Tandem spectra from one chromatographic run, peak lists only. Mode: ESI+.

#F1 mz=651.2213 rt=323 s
53.982,2
56.966,2
59.061,2
174.023,2
178.818,2
192.034,2
205.097,1
215.048,3
217.064,7
243.044,10
261.054,83
279.064,16
284.070,3
316.060,7
390.847,1
402.112,7
430.107,7
441.800,2
447.133,100
466.323,1
504.096,1

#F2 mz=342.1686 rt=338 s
56.966,8
72.960,2
86.097,3
140.038,3
142.054,4
158.049,4
160.064,7
170.048,7
171.033,5
188.059,7
189.043,10
206.047,1
206.070,28
207.054,3
208.978,2
224.080,13
273.149,2
284.116,3
301.143,39
302.127,4
319.153,100
337.164,8
342.169,8

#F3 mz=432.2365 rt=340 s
56.965,7
72.960,1
86.097,2
140.038,1
142.054,3
158.048,2
160.064,4
170.048,5
171.033,5
188.060,6
189.043,9
206.070,25
207.054,3
224.080,13
284.117,3
301.143,43
302.126,2
319.153,100
337.165,10
342.169,6
432.237,10

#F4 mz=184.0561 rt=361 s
101.009,6
101.020,6
118.035,2
118.046,3
119.019,18
119.030,21
125.019,3
137.029,2
137.040,4
142.035,4
143.030,24
161.040,100
179.051,11
184.057,7

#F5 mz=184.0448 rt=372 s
53.906,1
101.009,20
101.020,3
101.950,3
102.092,2
118.036,2
119.019,69
119.030,12
124.024,3
125.019,2
125.107,2
126.092,3
137.029,9
137.040,3
142.035,20
143.030,18
161.041,100
165.051,2
179.053,10

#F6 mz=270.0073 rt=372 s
184.837,4
190.188,4
223.961,3
227.999,5
270.007,100

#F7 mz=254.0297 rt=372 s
106.991,9
125.002,25
143.013,47
212.034,5
230.045,19
254.030,100

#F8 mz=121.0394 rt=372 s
93.045,76
121.040,100

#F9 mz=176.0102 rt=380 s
118.086,34
132.021,100
158.854,5
176.011,33

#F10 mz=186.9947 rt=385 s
83.086,21
88.022,100
104.992,32
105.048,5
138.062,5

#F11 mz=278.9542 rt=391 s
98.976,44
116.986,20
134.996,4
136.940,100
149.023,22
158.996,83
170.997,5
177.007,47
191.865,4
210.752,4
219.018,16
278.951,4

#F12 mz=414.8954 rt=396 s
119.085,14
136.940,100
176.875,15
178.873,13
193.858,1
207.058,7
218.943,29
234.917,20
316.784,3
316.919,9
332.895,1
379.343,1
399.116,1

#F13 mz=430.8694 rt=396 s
136.940,100
173.853,2
176.875,18
178.873,16
190.864,2
200.145,2
234.917,65
332.895,7
425.706,2

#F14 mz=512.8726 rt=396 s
136.940,100
176.875,16
178.873,12
218.943,16
234.890,2
234.917,41
316.785,2
316.919,26
332.893,5

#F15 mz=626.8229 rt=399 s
136.940,100
176.875,8
178.874,3
234.917,48
332.893,49
430.870,3

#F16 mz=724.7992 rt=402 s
136.940,100
176.875,11
178.873,2
193.999,2
206.245,2
234.917,55
332.894,65
430.870,12
528.847,6

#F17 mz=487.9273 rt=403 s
94.930,13
136.940,14
193.998,100
234.916,5
291.886,1
291.974,29
389.951,2

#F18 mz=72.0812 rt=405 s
53.039,6
55.055,95
56.050,12
57.058,50
72.081,100

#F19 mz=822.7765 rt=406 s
136.940,100
176.875,16
193.998,5
234.917,56
332.894,61
430.871,16
528.849,13

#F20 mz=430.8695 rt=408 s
94.117,3
136.940,56
137.854,3
176.875,19
178.025,12
178.873,5
193.997,100
234.917,36
333.059,14

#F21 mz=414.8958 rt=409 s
119.086,69
136.940,100
176.875,21
178.024,24
178.873,8
193.998,47
207.191,35
218.943,36
234.917,12
247.941,5
316.918,8

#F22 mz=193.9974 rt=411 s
57.919,3
58.066,21
135.044,100
150.042,3
160.961,3
193.998,26

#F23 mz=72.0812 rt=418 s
53.039,5
55.055,100
56.050,11
57.058,48
72.081,97

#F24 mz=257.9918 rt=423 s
58.066,11
98.975,2
123.117,3
130.954,1
257.992,100

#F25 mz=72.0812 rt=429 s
53.039,6
55.055,100
56.050,12
57.058,50
72.081,96

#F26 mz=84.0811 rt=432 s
52.083,2
56.050,32
84.081,100

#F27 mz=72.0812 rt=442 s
53.039,6
55.055,83
56.050,9
57.058,45
70.065,1
72.081,100

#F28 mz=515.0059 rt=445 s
104.992,100
186.995,85
268.998,97
351.000,5
433.004,6

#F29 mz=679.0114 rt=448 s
104.992,99
186.995,100
268.998,100
351.001,12
433.004,48
515.007,14

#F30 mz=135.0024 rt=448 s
62.982,100
104.993,43
116.992,6
135.002,16

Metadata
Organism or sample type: Homo sapiens
Instrument: Q-Exactive HF
Treatment: after mindfulness training
Time: after training
Dataset: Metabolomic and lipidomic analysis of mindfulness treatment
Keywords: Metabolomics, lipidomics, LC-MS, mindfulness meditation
